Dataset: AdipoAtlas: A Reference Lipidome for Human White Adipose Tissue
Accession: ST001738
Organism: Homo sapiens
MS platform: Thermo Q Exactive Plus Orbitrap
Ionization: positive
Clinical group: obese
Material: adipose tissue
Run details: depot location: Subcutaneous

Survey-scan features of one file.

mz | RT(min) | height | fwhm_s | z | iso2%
410.267 | 0.97 | 2.5e5 | 3 | - | -
167.092 | 0.99 | 2.2e6 | 17 | 1 | -
241.153 | 0.99 | 6.1e5 | 10 | - | -
205.118 | 0.99 | 4.7e5 | 10 | - | -
297.111 | 0.99 | 4.1e5 | 7 | - | -
278.220 | 0.99 | 2.0e5 | 4 | - | -
424.792 | 1.00 | 6.7e5 | 13 | - | -
350.233 | 1.00 | 2.8e5 | 7 | - | -
243.196 | 1.00 | 2.4e5 | 7 | - | -
291.196 | 1.00 | 1.9e5 | 3 | - | -
340.197 | 1.01 | 1.5e6 | 19 | 1 | -
616.464 | 1.01 | 1.3e6 | 7 | - | -
367.196 | 1.01 | 1.3e6 | 16 | 1 | -
277.105 | 1.01 | 1.0e6 | 9 | - | -
708.489 | 1.01 | 8.6e5 | 6 | 1 | -
858.579 | 1.01 | 7.0e5 | 9 | 1 | -
433.302 | 1.01 | 6.4e5 | 10 | - | -
200.034 | 1.01 | 5.0e5 | 6 | - | -
716.552 | 1.01 | 4.9e5 | 8 | - | -
474.335 | 1.01 | 4.9e5 | 13 | 2 | -
802.589 | 1.01 | 4.9e5 | 7 | 1 | -
886.610 | 1.01 | 2.6e5 | 5 | - | -
296.259 | 1.01 | 2.0e5 | 2 | - | -
688.521 | 1.01 | 2.0e6 | 9 | 1 | -
197.038 | 1.01 | 1.0e6 | 10 | - | -
192.160 | 1.01 | 2.2e5 | 6 | - | -
197.056 | 1.01 | 2.2e5 | 8 | - | -
702.536 | 1.02 | 1.9e6 | 8 | 1 | -
830.547 | 1.02 | 1.9e6 | 13 | 1 | 14
424.291 | 1.02 | 1.5e6 | 13 | - | -
774.557 | 1.02 | 1.3e6 | 7 | 1 | -
177.102 | 1.02 | 8.4e5 | 9 | - | -
225.133 | 1.02 | 6.0e5 | 14 | - | -
488.307 | 1.02 | 5.2e5 | 8 | - | -
605.551 | 1.02 | 4.9e5 | 8 | - | -
792.575 | 1.02 | 3.0e5 | 6 | - | -
372.259 | 1.02 | 2.7e5 | 10 | - | -
730.567 | 1.02 | 2.6e5 | 6 | - | -
772.615 | 1.02 | 2.4e5 | 4 | - | -
599.504 | 1.02 | 2.3e5 | 3 | - | -
